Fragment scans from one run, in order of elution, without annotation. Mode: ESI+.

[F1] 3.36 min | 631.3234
84.0792 13
86.0946 12
120.0774 22
129.0990 100
130.0464 28
147.0727 56
183.1445 18
185.1606 18
187.1031 23
200.1354 13
207.1076 14
215.0976 17
228.1281 11
246.1381 16
263.1676 13
276.1645 24
284.1175 16
293.1798 18
302.1267 14
326.1643 31
358.1654 14
363.1938 15
364.6781 13
373.1880 13
374.1956 12
388.6879 16
397.1993 14
404.2198 12
415.7309 16
430.7371 18
431.1837 12
487.2407 16
491.2495 21
502.2866 23
570.3090 24
590.3141 22

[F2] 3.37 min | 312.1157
89.0366 3
117.0305 25
118.0340 2
134.0320 4
145.0246 100
146.0277 8
149.0558 21
150.0587 2
162.0491 1
177.0503 98
178.0533 9

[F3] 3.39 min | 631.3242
70.0638 16
84.0793 20
86.0946 19
120.0786 24
129.0990 100
130.0471 24
136.0713 14
147.0738 48
183.1432 17
185.1599 20
187.1036 21
207.1083 15
215.0986 16
246.1401 11
263.1682 11
276.1628 24
284.1163 19
293.1798 14
302.1262 16
323.0851 17
326.1654 27
356.1868 10
356.2241 10
358.1671 12
364.6741 11
373.1917 13
374.1984 10
388.6871 14
415.7348 12
430.7387 14
485.2249 11
487.2417 14
491.2499 17
502.2852 17
570.3129 20
590.3130 22

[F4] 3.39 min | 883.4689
129.0994 1
147.1084 2
187.0671 4
200.1350 1
228.1300 1
244.0871 1
256.0870 1
260.1906 4
283.0972 3
284.0855 1
301.1072 8
302.1102 1
369.1682 2
373.2734 3
397.1633 5
398.1653 1
414.1914 1
448.1719 1
466.1821 2
470.2850 1
483.2100 2
487.3128 3
488.3164 1
493.1950 1
511.2033 17
512.2040 4
579.2637 1
596.2905 2
624.2851 16
625.2875 5
626.2891 1
673.3723 1
737.3692 1
865.4591 1
866.4453 1
883.4681 100

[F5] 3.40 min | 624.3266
129.0998 1
136.0724 3
331.9466 1
393.9619 2
413.9699 2
415.9637 2
455.9784 2
475.9828 2
477.9782 4
539.9943 11
540.9970 1
558.0052 5
622.0151 100

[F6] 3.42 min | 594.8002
70.0647 40
84.0793 41
86.0951 20
87.0538 16
102.0531 17
112.0831 17
120.0781 65
129.0992 85
136.0730 60
183.1444 27
209.0882 22
226.1145 24
227.1035 25
243.1396 19
249.1069 22
287.1445 19
321.1472 16
376.1891 20
425.2065 32
450.2543 33
450.7599 19
486.2484 94
486.7484 43
487.2524 30
496.2594 23
504.2781 21
521.3083 15
539.2463 68
540.2462 19
542.7896 24
590.5430 26
590.7944 23
594.7996 100

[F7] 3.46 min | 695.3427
70.0650 10
129.0997 44
130.0473 19
147.0733 52
183.1459 56
185.0527 21
202.0785 16
207.0619 15
211.1406 20
213.0463 12
230.0733 90
246.1410 20
276.1655 18
284.1192 11
299.1299 10
302.1291 11
307.1231 9
310.0986 12
325.1351 22
326.1660 100
327.1244 33
327.1683 18
363.1970 9
374.1969 9
425.2335 11
440.2078 10
491.2533 13
502.2900 22
503.2920 9
538.2056 12
555.2318 15
580.8098 54
581.3109 43
581.8118 11
590.3199 20
649.3554 13

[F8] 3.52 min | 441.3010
70.0653 2
72.0805 3
86.0954 29
87.0981 2
116.0687 41
117.0718 3
129.0999 1
157.1673 1
185.1618 100
186.1652 12
213.1562 60
214.1593 7
229.1506 28
230.1542 4
269.1204 1
326.2389 3

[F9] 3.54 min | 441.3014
70.0646 2
72.0806 4
86.0954 33
87.0996 2
116.0687 47
117.0717 3
120.0793 3
129.1002 2
136.0734 2
185.1620 100
186.1650 11
213.1564 50
214.1594 7
226.1510 1
229.1511 26
230.1548 3
326.2389 3

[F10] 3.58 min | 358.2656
84.0802 2
86.0956 100
87.0994 5
120.0848 3
132.0992 7
199.1776 57
200.1792 5
227.1697 5
245.1824 17

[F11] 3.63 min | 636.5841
70.0648 6
72.0810 3
84.0799 3
86.0948 6
120.0786 7
129.0999 20
136.0731 8
169.1299 9
175.1159 7
183.1457 5
185.0928 4
186.1195 6
187.1056 4
197.1247 8
203.0627 5
211.1391 5
229.1150 3
237.1330 3
254.1529 5
274.0974 6
282.1046 3
300.1130 12
371.1506 7
375.1474 3
387.7101 5
388.2092 3
396.2233 100
396.7250 44
397.2260 12
425.2334 5
426.2391 3
454.1876 8
472.1967 8
538.2861 4
567.2645 4
585.2784 4

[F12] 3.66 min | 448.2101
84.0793 4
85.0287 4
97.0634 5
105.0685 5
107.0484 4
110.0692 10
119.0812 4
120.0786 11
121.0621 9
121.0993 4
125.0578 18
129.1021 7
133.0637 5
135.0759 4
136.0711 5
143.0659 7
145.0980 25
146.1013 5
151.0727 5
159.1132 8
163.1090 100
164.1125 10
171.1105 4
173.0924 20
173.1243 6
187.1081 19
191.1020 23
192.1065 4
205.1190 13
206.1199 4
209.1124 5
215.1018 17
216.1046 4
233.1129 18
234.1154 4
251.1237 5

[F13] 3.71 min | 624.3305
86.0955 2
120.0789 7
129.1000 5
166.0839 14
167.0856 2
183.1474 2
185.1623 7
187.1050 4
207.1102 2
213.1566 2
235.1027 1
253.1147 12
254.1175 2
313.1443 2
326.1683 7
327.1709 2
334.1885 1
341.1411 2
358.1674 3
376.7321 2
393.9653 2
413.9724 2
415.9663 2
425.2343 1
440.2099 2
448.2425 4
448.7441 2
455.9804 2
456.2751 2
475.9882 2
477.9825 5
539.9987 10
558.0084 4
570.3172 7
571.3173 2
622.0206 100

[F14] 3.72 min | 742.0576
70.0638 5
86.0965 8
120.0789 4
129.1006 17
136.0731 4
157.0960 4
169.1284 7
183.1119 4
183.1453 10
185.0919 4
197.1290 6
199.1041 5
203.0659 4
211.1444 6
254.1559 7
263.1346 10
282.1028 4
298.1721 7
300.1159 8
371.1525 10
413.2000 5
425.2359 10
454.1854 5
455.1907 5
472.1984 7
472.2813 100
473.2021 4
473.2844 24
474.2846 4
704.0359 7
704.3607 9
704.7007 9
738.4268 9
739.4374 6
740.4456 14
742.0578 23

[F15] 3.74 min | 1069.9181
110.0693 36
120.0793 7
129.0620 6
130.0615 11
159.0894 22
175.1043 9
240.0938 8
261.1168 7
318.1404 8
324.1240 9
349.1575 19
377.1506 54
378.1543 16
420.1920 10
435.2198 6
448.1883 22
563.2115 80
564.2158 20
1009.8935 6
1019.6434 8
1026.1450 10
1026.3864 9
1026.6418 9
1026.8979 8
1027.1422 8
1050.9120 9
1051.1606 12
1051.4115 8
1051.6610 7
1051.9102 6
1065.4098 10
1065.6573 13
1065.9127 11
1066.1578 8
1066.4114 7
1069.9189 100

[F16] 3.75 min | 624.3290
129.0998 1
331.9489 1
393.9655 2
413.9698 2
415.9684 2
455.9793 2
475.9847 2
477.9816 4
539.9973 11
540.9990 1
558.0073 4
622.0190 100

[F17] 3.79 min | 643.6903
84.0794 12
86.0959 34
110.0691 10
120.0773 22
129.1000 100
130.0487 17
130.1020 12
136.0733 39
147.0738 28
147.1136 11
157.1311 44
159.0772 12
169.1321 12
183.1455 14
185.1260 36
185.1622 12
199.1046 9
200.1365 13
201.1201 21
226.1529 10
227.0976 9
228.1295 11
229.1138 13
244.1244 12
298.2064 22
313.1427 15
326.1633 21
358.1693 9
440.2134 9
502.2928 10
552.8210 32
553.3250 17
570.3193 9
640.5973 16
640.8478 14
641.3415 15

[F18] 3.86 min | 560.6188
84.0784 2
86.0952 5
110.0684 3
112.0822 2
119.0463 3
120.0782 11
129.1008 12
136.0727 4
145.0240 2
147.0412 9
163.0383 8
166.0846 3
173.1235 4
175.0359 29
176.0370 4
181.1498 2
187.1003 3
201.1198 5
207.0622 100
208.0651 8
213.1542 3
256.1453 2
263.1329 9
314.2043 3
326.1642 2
341.2646 2
451.1967 2
558.3673 2

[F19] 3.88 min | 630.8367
84.0789 12
86.0957 42
110.0703 8
120.0784 44
129.1003 66
136.0741 17
166.0835 88
167.0851 11
173.1270 11
183.1472 19
185.1616 58
201.1207 50
207.1092 27
211.1436 11
213.1569 26
235.1039 11
244.1246 10
253.1143 100
254.1176 13
313.1499 11
325.1019 13
326.1680 42
327.1235 11
341.1420 25
351.0834 15
358.1679 12
376.7309 15
440.2088 17
448.2417 17
448.7423 26
449.2476 9
456.2758 13
525.2906 10
553.2875 11
570.3179 49
571.3178 18

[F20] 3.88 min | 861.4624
171.1086 14
201.1199 20
261.0865 12
300.1504 100
301.1541 22
314.1502 12
318.1081 33
332.1587 10
354.1985 10
355.1940 15
389.1792 13
399.2177 13
403.1952 18
417.1745 29
431.1886 59
482.2541 23
502.2630 47
503.2656 12
514.2289 13
530.2570 57
531.2582 17
532.2387 11
599.2759 14
613.2917 59
614.2952 18
631.3021 54
632.3062 18
697.2963 12
712.3621 47
713.3617 20
730.3699 49
731.3708 18
858.9113 12
859.3468 32
859.3985 17
861.4606 96

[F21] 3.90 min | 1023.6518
70.0640 5
110.0696 14
120.0793 9
130.0625 11
136.0738 5
155.0799 6
159.0879 24
166.0588 6
176.0789 5
183.1452 6
204.0762 5
221.0997 64
222.1039 7
233.1265 7
249.0946 100
250.0970 12
261.1198 5
281.1460 6
292.1363 9
320.1310 38
321.1310 5
378.1963 11
435.1566 85
435.2164 5
436.1588 20
437.1579 4
532.2078 4
987.6341 4
994.3802 6
1018.8929 11
1019.1431 9
1019.3949 11
1019.6463 10
1019.8959 7
1020.1465 7
1023.6500 84

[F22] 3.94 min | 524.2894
71.0511 2
85.0269 8
86.0298 3
86.0974 2
97.0276 4
110.0695 4
119.0462 2
120.0795 8
127.0382 4
129.0531 5
129.1005 7
136.0736 9
145.0484 5
147.0677 3
163.0325 2
216.1338 2
220.0939 3
226.1169 2
263.1375 4
325.0974 3
398.3376 100
399.3401 38
400.3422 3
445.7516 2
453.7417 3

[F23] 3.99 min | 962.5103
187.1407 10
201.1208 8
215.1359 15
272.1552 9
318.1083 23
332.1615 12
383.1889 13
401.1986 45
402.2017 10
417.1761 17
431.1926 8
456.2414 16
500.2121 15
504.2421 9
514.2262 23
518.2192 16
532.2379 36
533.2438 11
583.3008 10
603.3109 20
613.2946 33
614.2980 11
631.3060 60
632.3055 20
633.2921 9
696.3278 12
714.3395 44
715.3434 20
732.3507 40
733.3541 15
795.3975 11
813.4071 52
814.4097 25
831.4164 44
832.4218 17
962.5098 100

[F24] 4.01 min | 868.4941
866.4781 6
868.4942 100

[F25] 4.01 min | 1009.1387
70.0649 7
110.0697 7
120.0793 16
127.0842 7
129.1006 6
130.0631 18
136.0739 9
155.0789 10
159.0889 37
175.1049 17
221.0999 43
233.1266 17
234.1258 6
235.1392 6
249.0952 83
250.0963 9
261.1204 11
263.1349 7
309.1532 7
318.1404 11
320.1317 37
321.1342 6
435.1566 100
435.2159 13
436.1579 23
532.2088 6
645.2921 7
868.4907 19
869.4896 8
958.3668 6
958.6151 7
958.8624 6
990.1327 6
990.6335 7
1005.1291 7
1009.1378 43

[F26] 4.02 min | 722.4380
253.1919 1
704.4246 1
720.4214 1
722.4380 100

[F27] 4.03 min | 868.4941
866.4775 1
868.4946 100

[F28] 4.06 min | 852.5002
850.4839 1
852.5007 100

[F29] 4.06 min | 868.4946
868.4947 100

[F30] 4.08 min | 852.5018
852.5022 100
852.8923 2
852.9936 2

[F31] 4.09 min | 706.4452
706.4450 100

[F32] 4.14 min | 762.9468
86.0961 39
129.1011 11
141.1005 15
169.0952 43
173.1269 84
187.1424 47
201.1210 24
215.1369 31
226.1169 9
245.1837 45
252.1320 100
253.1348 16
270.1424 80
271.1447 14
287.0953 12
337.2205 11
346.2312 9
355.2306 13
365.2160 20
383.2256 20
400.1795 10
412.2899 16
469.2005 15
487.2124 14
496.3099 13
514.3189 75
515.3227 20
554.8164 12
572.2996 14
600.2935 11
631.8528 30
632.3533 24
640.8575 27
641.3590 23
688.3959 18
688.8959 17

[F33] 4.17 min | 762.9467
86.0958 46
120.0786 19
129.1005 21
169.0962 44
173.1263 91
174.1306 13
185.1644 12
187.1413 48
201.1216 30
215.1370 28
245.1841 51
252.1323 100
253.1333 19
258.1068 13
259.0879 15
270.1419 70
271.1424 13
276.1209 26
287.0945 12
337.2216 15
355.2293 12
365.2164 20
383.2265 21
412.2884 20
469.1979 17
514.3177 64
515.3254 29
554.8140 11
572.2995 18
600.2917 12
631.8525 34
632.3513 21
640.8586 19
641.3605 16
688.3911 20
688.8950 15

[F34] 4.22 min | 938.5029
380.3271 1
894.5134 6
895.5156 3
896.5202 1
935.4750 1
935.9763 1
936.4786 1
938.5026 100

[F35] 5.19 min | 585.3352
115.0373 4
123.1156 39
124.1196 3
133.0487 3
202.1062 44
203.1065 3
216.1223 4
284.1885 4
324.2147 41
325.2156 7
326.1942 3
331.1855 12
350.2295 5
371.2149 100
372.2191 24
373.2264 4
397.2344 4
425.1563 2
538.3318 3
585.3329 53

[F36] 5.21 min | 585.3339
81.0730 2
84.0827 1
102.0891 4
115.0377 4
123.1153 17
124.1192 2
125.0942 1
133.0479 1
159.0632 10
176.0891 6
202.1069 12
216.1216 100
217.1242 11
218.1307 1
242.1376 8
298.2009 2
324.2140 9
325.2226 1
331.1860 1
371.2166 23
372.2191 5
397.2355 2
538.3261 3
558.0162 2
585.3339 24

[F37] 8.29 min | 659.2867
582.2441 4
583.2396 5
639.2988 5
659.2856 100

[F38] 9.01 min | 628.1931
73.0478 7
91.0577 4
149.0417 6
167.0554 8
223.0629 56
224.0645 12
225.0423 27
226.0459 4
227.0379 5
266.9992 9
281.0498 12
282.0492 5
285.0082 39
286.0087 12
287.0035 6
297.0841 6
299.0617 56
300.0621 13
301.0609 7
303.0235 3
341.0230 3
355.0695 100
356.0707 34
357.0681 26
358.0674 4
359.0273 27
360.0280 7
361.0286 5
365.1064 3
371.1010 24
372.1015 8
373.0920 9
374.0842 3
429.0902 7
430.0876 5
625.0377 4

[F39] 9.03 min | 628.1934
73.0468 10
149.0463 6
167.0521 7
207.0333 11
223.0626 72
224.0637 14
225.0444 39
226.0441 9
227.0405 5
266.9999 11
281.0514 14
282.0493 5
285.0092 55
286.0136 12
287.0141 8
297.0821 7
299.0602 60
300.0608 21
301.0603 9
355.0691 100
356.0711 41
357.0675 26
358.0711 7
359.0281 40
360.0245 7
365.1057 9
371.1010 18
372.0996 6
373.0911 6
429.0924 9
430.0838 5
625.0335 16

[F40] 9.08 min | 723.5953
723.5991 100

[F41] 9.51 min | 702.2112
149.0431 6
167.0551 10
203.0518 7
223.0630 34
224.0612 16
225.0430 24
227.0425 5
267.0004 8
281.0509 10
285.0085 32
286.0045 4
287.0067 5
297.0812 11
299.0606 45
300.0609 12
301.0590 8
341.0167 13
355.0695 100
356.0737 44
357.0671 20
359.0276 46
360.0308 11
361.0252 8
365.1053 15
371.1026 19
372.1022 11
373.1029 8
429.0881 21
430.0886 14
445.1202 6
503.1101 5

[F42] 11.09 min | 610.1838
73.0487 10
147.0661 5
149.0468 20
167.0559 26
221.0859 21
225.0416 6
239.0951 46
241.0935 5
267.0016 10
281.0526 11
285.0097 37
286.0104 15
287.0066 10
299.0633 49
300.0623 12
301.0508 5
303.0216 6
326.9675 6
344.9815 6
355.0698 100
356.0722 56
357.0703 22
358.0733 7
400.9839 14
415.0449 13
418.9935 16
419.9947 8
489.0611 7

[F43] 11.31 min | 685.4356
685.3459 4
685.4360 100
685.5817 2

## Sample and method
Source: Solanum tuberosum
Instrument: maXis
Preparation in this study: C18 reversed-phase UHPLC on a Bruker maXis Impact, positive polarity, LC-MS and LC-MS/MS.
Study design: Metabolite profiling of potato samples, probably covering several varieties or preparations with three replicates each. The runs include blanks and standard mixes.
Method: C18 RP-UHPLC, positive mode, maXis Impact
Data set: Food potato 2018
